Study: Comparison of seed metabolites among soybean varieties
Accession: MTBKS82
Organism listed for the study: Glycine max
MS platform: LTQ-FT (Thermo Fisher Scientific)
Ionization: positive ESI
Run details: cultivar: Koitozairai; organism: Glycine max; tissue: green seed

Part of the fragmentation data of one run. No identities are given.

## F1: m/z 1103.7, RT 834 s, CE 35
mz,intensity
486.5,10
647.4,17
665.3,100
666.3,43
667.4,12
892.5,12
1043.5,39
1044.5,16
1083.6,22
1084.7,15

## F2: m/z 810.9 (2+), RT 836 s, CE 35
mz,intensity
665.9,10
680.1,57
681.1,10
736.7,100
737.6,20
788.2,15
1065.6,9
1164.6,15
1165.6,15
1221.7,10

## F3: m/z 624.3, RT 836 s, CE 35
mz,intensity
265.1,49
395.4,16
411.3,8
413.2,43
426.8,18
444.4,9
593.5,19
601.6,11
607.2,100
608.3,12

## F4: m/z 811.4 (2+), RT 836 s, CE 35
mz,intensity
666.6,10
680.1,58
681.1,13
722.7,14
736.6,100
737.6,21
788.1,16
793.3,11
1164.6,16
1165.6,11

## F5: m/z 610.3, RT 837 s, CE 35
mz,intensity
195.1,17
365.4,9
368.2,10
396.5,9
397.3,100
398.3,25
436.1,16
448.3,93
449.3,18
577.4,22

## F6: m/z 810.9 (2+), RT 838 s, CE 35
mz,intensity
666.1,15
680.1,62
681.1,11
722.7,14
736.7,100
737.5,22
788.1,14
1065.6,8
1164.6,14
1165.6,11

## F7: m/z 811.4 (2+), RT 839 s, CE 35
mz,intensity
666.5,11
680.1,59
681.2,13
722.5,14
736.6,100
737.5,29
788.1,16
1065.5,12
1164.7,20
1221.6,12

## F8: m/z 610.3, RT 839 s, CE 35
mz,intensity
195.1,14
365.2,12
368.3,12
396.6,9
397.3,91
398.3,21
436.2,13
448.3,100
449.3,24
577.4,22

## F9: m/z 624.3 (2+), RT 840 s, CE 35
mz,intensity
381.3,7
395.3,14
411.3,6
413.1,34
516.1,4
593.4,9
607.2,100
608.0,4
1119.4,7

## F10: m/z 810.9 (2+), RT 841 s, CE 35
mz,intensity
666.6,12
680.1,53
681.0,15
722.6,13
736.6,100
737.5,17
788.1,19
793.6,11
1164.6,23
1165.6,10

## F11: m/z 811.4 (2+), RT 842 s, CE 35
mz,intensity
665.9,11
680.1,62
681.1,14
722.4,11
736.6,100
737.6,23
788.1,17
1065.7,10
1164.7,18
1165.6,10

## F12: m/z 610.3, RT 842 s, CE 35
mz,intensity
195.1,16
365.3,14
368.2,12
396.6,13
397.4,97
398.4,24
436.2,14
448.3,100
449.3,23
577.3,27

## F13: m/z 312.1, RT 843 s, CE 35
mz,intensity
136.2,7
165.1,21
182.1,100
183.1,11
294.2,7

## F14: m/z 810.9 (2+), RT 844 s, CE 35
mz,intensity
666.6,10
680.1,64
681.3,13
722.7,14
736.6,100
737.6,19
788.2,18
1065.5,9
1164.6,23
1165.6,12

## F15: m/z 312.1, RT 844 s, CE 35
mz,intensity
136.1,8
165.1,22
182.1,100
183.2,11
294.2,6

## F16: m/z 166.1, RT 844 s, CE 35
mz,intensity
120.1,100
121.2,9
149.1,4

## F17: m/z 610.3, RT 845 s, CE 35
mz,intensity
195.1,15
236.3,9
365.3,13
368.2,11
397.2,100
398.3,25
436.1,13
448.3,95
449.3,23
577.3,22

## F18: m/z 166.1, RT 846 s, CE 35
mz,intensity
120.1,100
121.1,9
149.1,4

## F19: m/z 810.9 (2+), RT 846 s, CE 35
mz,intensity
665.9,13
679.9,36
680.7,19
722.7,12
736.7,100
788.1,11
793.4,6
1065.5,9
1164.6,14
1221.8,8

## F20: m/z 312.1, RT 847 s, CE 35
mz,intensity
136.2,8
165.1,21
182.2,100
183.2,9
294.2,7

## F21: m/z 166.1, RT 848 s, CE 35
mz,intensity
120.1,100
121.1,9
149.1,5

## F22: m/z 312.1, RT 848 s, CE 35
mz,intensity
136.1,8
165.2,21
182.1,100
183.1,9
294.3,6

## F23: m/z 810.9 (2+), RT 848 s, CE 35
mz,intensity
665.9,13
680.1,62
722.7,16
736.7,100
737.6,22
788.0,13
788.8,10
1164.6,20
1165.6,11
1221.6,11

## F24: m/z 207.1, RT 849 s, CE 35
mz,intensity
89.1,28
133.2,49
145.2,38
151.1,100
152.2,4
161.2,9
189.1,7
190.1,8

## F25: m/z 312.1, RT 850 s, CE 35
mz,intensity
136.2,8
165.2,21
182.1,100
183.1,10
294.2,7

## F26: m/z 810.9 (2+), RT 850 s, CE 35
mz,intensity
665.9,13
666.6,11
680.1,58
681.1,11
736.7,100
737.7,24
788.1,19
1065.5,10
1164.6,21
1165.6,15

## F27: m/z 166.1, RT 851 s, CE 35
mz,intensity
120.1,100
121.2,9
149.2,5

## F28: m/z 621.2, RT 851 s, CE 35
mz,intensity
182.1,4
311.1,100

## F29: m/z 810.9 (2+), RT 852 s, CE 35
mz,intensity
666.1,17
679.9,28
680.6,30
723.1,9
736.6,100
737.6,14
788.2,14
1164.6,16
1165.6,11
1221.7,9

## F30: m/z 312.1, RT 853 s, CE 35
mz,intensity
136.2,8
165.2,21
182.2,100
183.2,10
294.1,6

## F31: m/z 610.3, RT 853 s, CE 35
mz,intensity
195.1,18
236.3,7
365.3,13
368.2,10
397.2,100
398.3,22
436.3,13
448.3,94
449.3,26
577.3,27

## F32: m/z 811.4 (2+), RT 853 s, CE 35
mz,intensity
666.1,15
679.9,28
680.6,30
722.7,13
736.7,100
737.6,20
788.2,19
1065.6,9
1164.6,17
1165.6,11

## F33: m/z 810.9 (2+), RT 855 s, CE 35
mz,intensity
666.0,19
679.9,38
680.5,32
722.7,16
736.7,100
737.5,17
788.1,16
1065.6,11
1164.6,16
1165.6,11

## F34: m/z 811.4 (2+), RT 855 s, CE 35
mz,intensity
666.1,17
679.9,38
680.6,30
723.1,10
736.6,100
737.6,23
788.2,14
1065.5,9
1164.6,16
1165.6,13

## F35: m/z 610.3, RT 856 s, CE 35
mz,intensity
195.2,14
236.2,7
365.2,9
368.3,11
397.2,100
398.3,25
436.2,17
448.3,96
449.2,22
577.4,30

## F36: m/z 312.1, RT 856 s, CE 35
mz,intensity
136.1,8
165.2,22
182.1,100
183.1,10
294.1,6

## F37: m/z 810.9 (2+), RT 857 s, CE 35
mz,intensity
666.1,17
679.9,50
680.6,44
722.7,25
736.6,100
737.4,27
788.1,20
1164.6,26
1165.6,15
1221.6,13

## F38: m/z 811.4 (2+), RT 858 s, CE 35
mz,intensity
666.2,16
679.8,40
680.6,32
722.6,13
736.6,100
737.5,23
788.7,16
1164.7,21
1165.7,13
1221.7,7

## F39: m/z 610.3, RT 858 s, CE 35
mz,intensity
195.2,15
365.2,12
368.1,13
396.6,11
397.3,100
398.3,24
436.2,13
448.3,97
449.4,24
577.3,27

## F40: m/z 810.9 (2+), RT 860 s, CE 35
mz,intensity
666.6,9
680.1,54
680.9,11
722.7,16
736.6,100
737.5,20
788.6,11
1065.5,9
1164.6,22
1165.6,8

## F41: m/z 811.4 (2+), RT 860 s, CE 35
mz,intensity
666.2,15
679.9,33
680.6,36
722.7,16
736.7,100
737.6,17
788.1,17
1164.6,18
1165.7,11
1221.7,8

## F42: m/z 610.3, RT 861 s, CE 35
mz,intensity
195.0,15
365.3,12
368.4,10
397.3,100
398.3,23
436.3,13
448.2,93
449.2,23
577.4,22
578.3,7

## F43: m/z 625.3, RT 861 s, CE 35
mz,intensity
195.2,8
381.2,11
395.4,23
396.4,5
411.4,4
413.3,57
414.4,17
593.5,12
607.3,100
608.4,43

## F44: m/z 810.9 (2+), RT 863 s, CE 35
mz,intensity
666.1,18
680.1,55
681.1,9
722.6,14
736.6,100
737.6,15
788.2,14
1065.6,9
1164.6,21
1165.6,11

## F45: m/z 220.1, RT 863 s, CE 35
mz,intensity
90.1,43
116.0,5
174.1,5
175.2,6
184.1,28
202.1,100
203.2,9

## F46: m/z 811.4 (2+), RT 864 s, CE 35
mz,intensity
680.1,54
681.1,14
722.6,17
736.7,100
737.5,17
788.2,16
1065.7,9
1164.6,19
1165.6,13
1221.7,10

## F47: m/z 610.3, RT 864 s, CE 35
mz,intensity
195.1,19
236.2,9
365.3,14
368.3,10
397.3,100
398.3,25
436.2,14
448.2,90
449.2,21
577.4,24

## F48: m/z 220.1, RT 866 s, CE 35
mz,intensity
90.1,48
116.1,5
174.2,6
175.1,7
184.2,30
202.1,100
203.3,10

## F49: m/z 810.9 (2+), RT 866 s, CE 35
mz,intensity
666.0,16
680.1,73
681.1,12
722.7,17
736.6,100
737.5,20
788.1,18
1164.6,20
1165.6,12
1221.6,9

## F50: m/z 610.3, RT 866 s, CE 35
mz,intensity
195.2,14
365.2,14
368.3,11
397.2,100
398.3,22
436.3,11
448.3,89
449.4,19
577.4,21
578.3,8

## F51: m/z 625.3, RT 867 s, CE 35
mz,intensity
195.3,7
381.2,8
395.4,20
396.4,6
411.3,8
413.2,59
414.3,12
593.3,10
607.3,100
608.4,40

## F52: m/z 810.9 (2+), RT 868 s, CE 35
mz,intensity
666.1,19
680.0,60
681.1,14
722.6,20
736.6,100
737.6,33
788.2,15
1065.6,10
1164.6,19
1165.5,15

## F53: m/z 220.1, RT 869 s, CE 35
mz,intensity
90.1,42
116.1,5
174.2,4
175.1,26
184.1,30
202.2,100
203.3,10

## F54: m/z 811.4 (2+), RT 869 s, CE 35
mz,intensity
666.1,21
680.1,93
681.1,21
722.8,28
736.4,100
737.0,80
737.6,30
788.1,29
1164.6,27
1165.6,16

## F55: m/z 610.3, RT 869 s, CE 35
mz,intensity
195.1,16
365.2,12
368.2,11
397.2,100
398.4,32
436.2,15
448.2,92
449.3,27
577.3,23
578.4,9

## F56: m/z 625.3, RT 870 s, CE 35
mz,intensity
363.2,8
381.2,10
395.4,13
411.4,8
413.2,56
414.3,11
593.3,17
594.4,8
607.4,100
608.4,33

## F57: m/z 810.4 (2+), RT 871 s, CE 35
mz,intensity
665.9,16
666.6,18
680.1,94
681.0,24
722.7,29
736.4,100
737.1,93
787.9,17
1164.6,28
1165.7,16

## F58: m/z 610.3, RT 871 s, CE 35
mz,intensity
195.2,14
365.2,10
368.3,8
397.2,100
398.3,23
436.2,9
448.3,80
449.3,22
577.3,22
578.4,7

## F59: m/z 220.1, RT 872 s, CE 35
mz,intensity
90.1,39
116.2,5
174.2,6
175.2,100
184.1,29
201.2,7
202.1,90
203.1,13
204.2,4

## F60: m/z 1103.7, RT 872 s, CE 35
mz,intensity
486.5,13
607.2,10
647.3,18
665.3,100
666.4,44
892.4,13
1043.5,35
1044.5,20
1083.8,18
1084.7,12

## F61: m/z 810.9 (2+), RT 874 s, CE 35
mz,intensity
665.9,10
680.1,65
680.9,11
722.5,12
723.2,11
736.7,100
737.7,15
788.1,14
1164.6,19
1165.6,13

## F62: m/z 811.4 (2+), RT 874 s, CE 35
mz,intensity
666.2,22
680.1,93
680.9,19
722.7,21
736.4,91
737.1,100
788.6,26
1164.6,26
1165.6,18
1221.6,16

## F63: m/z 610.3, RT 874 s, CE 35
mz,intensity
195.1,14
236.3,7
365.3,10
368.2,10
397.3,100
398.3,25
436.2,12
448.2,88
449.3,23
577.3,21

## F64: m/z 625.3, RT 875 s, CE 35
mz,intensity
195.2,6
381.3,6
395.4,14
411.3,7
413.2,60
414.3,13
593.4,18
594.3,7
607.3,100
608.4,27

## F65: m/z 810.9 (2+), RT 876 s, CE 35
mz,intensity
666.2,19
679.8,34
680.6,29
723.2,12
736.7,100
737.7,15
788.2,16
1164.6,22
1165.5,9
1221.6,9

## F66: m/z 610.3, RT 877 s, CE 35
mz,intensity
195.2,19
236.3,9
365.2,13
368.2,9
397.2,100
398.3,22
448.2,91
449.3,19
577.4,24
578.5,8

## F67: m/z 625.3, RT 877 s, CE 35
mz,intensity
195.2,6
381.3,6
395.3,15
411.3,11
413.2,48
414.3,12
593.4,15
594.4,6
607.3,100
608.4,41

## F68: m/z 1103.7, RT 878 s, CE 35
mz,intensity
485.4,16
607.3,17
647.3,22
665.3,100
666.4,40
892.6,12
1043.4,37
1044.5,19
1083.7,24
1084.7,14

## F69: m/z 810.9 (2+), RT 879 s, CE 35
mz,intensity
680.1,100
681.0,15
722.6,23
736.4,100
737.1,98
788.2,37
1065.6,14
1164.7,25
1165.7,19
1221.7,18

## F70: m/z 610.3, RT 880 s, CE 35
mz,intensity
195.2,15
365.2,13
368.3,11
396.5,10
397.3,96
398.3,28
436.2,12
448.3,100
449.3,21
577.4,24

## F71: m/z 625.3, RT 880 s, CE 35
mz,intensity
381.2,12
395.3,12
396.3,4
413.3,60
414.4,10
448.4,5
593.4,13
607.4,100
608.5,35

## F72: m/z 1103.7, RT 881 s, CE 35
mz,intensity
485.4,15
486.3,16
647.3,27
665.3,100
666.3,45
1043.4,31
1044.5,21
1045.5,12
1083.7,22
1084.7,14

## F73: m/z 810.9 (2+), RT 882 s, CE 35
mz,intensity
665.9,17
666.6,18
680.1,100
681.2,17
722.7,23
736.4,92
737.1,84
1065.6,19
1164.6,33
1165.6,16

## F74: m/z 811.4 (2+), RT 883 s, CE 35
mz,intensity
666.2,14
680.1,59
681.1,10
722.3,8
723.0,10
736.7,100
737.7,18
788.2,13
1164.6,20
1165.7,13

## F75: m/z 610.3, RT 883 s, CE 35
mz,intensity
195.2,16
365.2,12
368.3,11
397.3,100
398.3,21
436.2,11
448.3,88
449.3,18
577.3,21
578.3,8

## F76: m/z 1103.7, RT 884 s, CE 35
mz,intensity
485.4,15
607.4,20
647.3,27
665.4,100
666.4,49
892.6,14
1043.5,34
1044.6,33
1083.6,23
1084.7,14

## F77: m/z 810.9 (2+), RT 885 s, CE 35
mz,intensity
666.7,10
680.1,54
681.1,14
722.7,16
736.6,100
737.6,18
787.9,9
788.6,11
1164.6,19
1165.6,11

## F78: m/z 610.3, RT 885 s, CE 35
mz,intensity
195.1,19
365.3,15
396.6,16
397.3,95
398.4,21
436.2,19
448.3,100
449.3,25
577.4,20
578.4,12

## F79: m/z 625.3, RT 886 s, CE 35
mz,intensity
195.1,5
381.2,9
395.4,27
411.3,8
413.2,53
414.4,13
593.4,20
594.3,9
607.3,100
608.4,32

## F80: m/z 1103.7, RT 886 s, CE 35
mz,intensity
486.3,12
607.5,8
647.3,15
665.3,100
666.3,30
892.5,17
1043.5,34
1044.5,10
1083.6,20
1084.7,9

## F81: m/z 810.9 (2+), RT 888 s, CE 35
mz,intensity
666.6,20
680.1,100
722.7,26
736.4,85
737.2,84
788.0,21
1065.6,15
1164.5,28
1165.6,24
1221.6,14

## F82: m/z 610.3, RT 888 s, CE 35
mz,intensity
195.2,17
236.2,9
365.2,10
368.2,9
397.2,100
398.3,23
436.3,14
448.3,100
449.3,22
577.4,25

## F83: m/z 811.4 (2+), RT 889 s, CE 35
mz,intensity
666.7,9
680.1,55
681.1,9
722.7,15
736.7,100
737.7,13
788.2,18
1164.6,18
1165.6,12
1221.6,9

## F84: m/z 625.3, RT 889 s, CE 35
mz,intensity
381.4,12
395.4,23
413.3,43
414.3,15
593.4,12
607.3,100
608.5,37

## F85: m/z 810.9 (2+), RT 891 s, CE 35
mz,intensity
666.1,14
679.9,34
680.6,34
722.5,14
736.6,100
737.6,22
788.2,17
1164.6,20
1165.6,12
1221.7,9

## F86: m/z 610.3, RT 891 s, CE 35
mz,intensity
195.3,14
236.2,10
365.4,13
368.1,18
397.2,100
398.2,21
436.2,10
448.3,91
449.4,21
577.4,22

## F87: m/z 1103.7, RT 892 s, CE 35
mz,intensity
485.3,16
486.4,19
647.4,27
648.4,16
665.3,100
666.3,38
892.5,17
1043.5,26
1044.5,19
1083.6,27

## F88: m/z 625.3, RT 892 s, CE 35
mz,intensity
324.3,5
381.3,11
395.3,12
411.3,7
413.3,45
414.3,7
593.3,11
594.4,5
607.3,100
608.3,35

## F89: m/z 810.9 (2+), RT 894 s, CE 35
mz,intensity
666.1,19
680.1,56
681.0,15
722.6,10
736.7,100
737.6,19
788.1,21
1164.7,25
1165.7,10
1221.6,10

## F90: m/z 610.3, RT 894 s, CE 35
mz,intensity
195.1,16
236.2,8
365.2,13
368.2,10
397.3,100
398.3,24
436.2,12
448.3,92
449.2,23
577.3,24

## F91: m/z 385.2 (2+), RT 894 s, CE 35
mz,intensity
185.2,17
213.1,23
429.3,5
557.3,100
558.4,24
670.4,5

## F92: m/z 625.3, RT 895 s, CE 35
mz,intensity
195.2,7
381.3,8
395.4,22
411.2,8
413.3,60
414.3,14
593.3,17
594.2,8
607.3,100
608.4,46

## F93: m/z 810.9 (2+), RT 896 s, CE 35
mz,intensity
665.9,10
666.6,10
680.1,57
681.1,11
722.7,15
736.6,100
737.7,13
788.2,17
1164.6,19
1165.6,11

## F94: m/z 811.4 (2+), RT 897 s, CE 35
mz,intensity
666.2,15
680.1,66
681.1,15
722.7,16
736.6,100
737.6,25
788.0,12
1164.6,20
1165.7,12
1221.7,10

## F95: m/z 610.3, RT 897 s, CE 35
mz,intensity
195.1,13
365.2,14
368.2,10
397.2,100
398.3,24
436.3,13
448.3,96
449.3,25
577.4,22
578.3,8

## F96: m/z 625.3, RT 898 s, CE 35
mz,intensity
381.2,9
395.3,16
396.5,5
411.4,8
413.3,57
414.3,8
593.3,17
594.4,6
607.4,100
608.4,34

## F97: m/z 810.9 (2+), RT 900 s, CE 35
mz,intensity
666.1,19
680.1,59
681.1,13
722.7,18
736.6,100
737.6,20
788.1,21
1164.6,22
1165.6,13
1221.6,10

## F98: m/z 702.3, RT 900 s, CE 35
mz,intensity
226.2,8
356.4,4
373.2,100
374.4,12
474.3,15
684.4,13
685.4,5

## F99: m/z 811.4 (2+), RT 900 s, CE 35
mz,intensity
666.1,11
680.1,52
681.1,13
723.1,8
736.6,100
737.6,20
788.1,20
1164.6,19
1165.6,14
1221.6,8

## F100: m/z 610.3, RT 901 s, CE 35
mz,intensity
195.1,18
365.3,16
396.4,9
397.3,100
398.3,29
436.2,16
448.3,97
449.3,30
577.3,25
578.3,12

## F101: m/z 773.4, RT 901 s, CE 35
mz,intensity
226.1,5
258.2,5
356.3,7
373.2,100
374.2,15
474.3,10
626.3,9
755.4,8
756.4,5

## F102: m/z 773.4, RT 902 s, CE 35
mz,intensity
226.2,7
356.3,5
373.2,100
374.3,14
474.3,8
626.2,8
755.3,8
756.3,4

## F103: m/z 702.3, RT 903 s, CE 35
mz,intensity
226.2,9
356.3,6
373.2,100
374.3,16
474.2,12
684.4,12
685.5,4

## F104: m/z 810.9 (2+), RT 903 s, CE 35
mz,intensity
666.1,33
680.1,100
681.1,16
722.7,21
736.4,86
737.1,92
787.9,18
1065.6,16
1164.6,33
1165.6,18

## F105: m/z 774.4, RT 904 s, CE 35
mz,intensity
226.2,4
356.2,6
373.3,100
374.4,17
474.4,7
626.3,9
755.4,8

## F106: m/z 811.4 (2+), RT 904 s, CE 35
mz,intensity
665.9,9
680.1,58
681.1,9
722.7,16
736.6,100
737.7,24
787.9,10
788.5,10
1164.6,16
1165.6,11

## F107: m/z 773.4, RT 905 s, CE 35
mz,intensity
226.2,4
356.2,7
373.2,100
374.3,14
474.2,7
626.4,7
755.3,7
756.3,4

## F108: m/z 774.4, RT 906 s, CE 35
mz,intensity
226.1,4
356.3,5
373.3,100
374.2,16
474.3,9
626.3,8
755.4,6

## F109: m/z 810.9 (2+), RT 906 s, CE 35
mz,intensity
666.1,20
679.9,42
680.5,38
736.6,100
737.6,26
788.2,20
793.8,10
1065.6,10
1164.6,20
1165.6,11

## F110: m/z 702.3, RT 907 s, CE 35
mz,intensity
226.3,7
356.2,5
373.2,100
374.3,14
474.3,21
684.4,18

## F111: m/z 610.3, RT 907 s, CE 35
mz,intensity
195.2,12
365.2,12
368.3,9
397.2,100
398.3,22
436.3,11
448.2,90
449.3,20
577.3,21
578.3,8

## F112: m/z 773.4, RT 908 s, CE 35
mz,intensity
226.2,5
356.3,7
373.3,100
374.3,14
474.4,8
626.3,9
755.4,7
756.4,5

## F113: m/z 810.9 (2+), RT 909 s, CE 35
mz,intensity
666.1,16
679.8,31
680.6,34
722.6,13
736.6,100
737.7,22
788.2,16
1164.6,16
1165.6,12
1221.7,10

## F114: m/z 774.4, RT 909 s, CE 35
mz,intensity
258.1,7
356.2,9
373.3,100
374.3,17
474.3,7
626.4,8
755.4,7
756.4,4

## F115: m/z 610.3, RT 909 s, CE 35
mz,intensity
195.1,16
236.2,7
365.3,10
368.3,11
397.3,100
398.3,23
436.2,13
448.3,95
449.3,20
577.3,22

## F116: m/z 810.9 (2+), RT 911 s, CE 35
mz,intensity
666.1,21
679.8,35
680.6,30
722.7,13
736.7,100
737.5,15
788.2,16
1065.5,8
1164.6,21
1165.7,11

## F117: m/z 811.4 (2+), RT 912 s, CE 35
mz,intensity
666.2,24
680.2,97
681.1,21
722.7,28
736.4,100
737.1,90
788.2,26
1164.6,26
1165.6,19
1221.7,17

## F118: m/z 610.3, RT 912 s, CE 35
mz,intensity
195.1,18
365.3,14
368.3,10
397.2,100
398.4,23
436.2,9
448.3,86
449.3,26
577.3,25
578.4,8
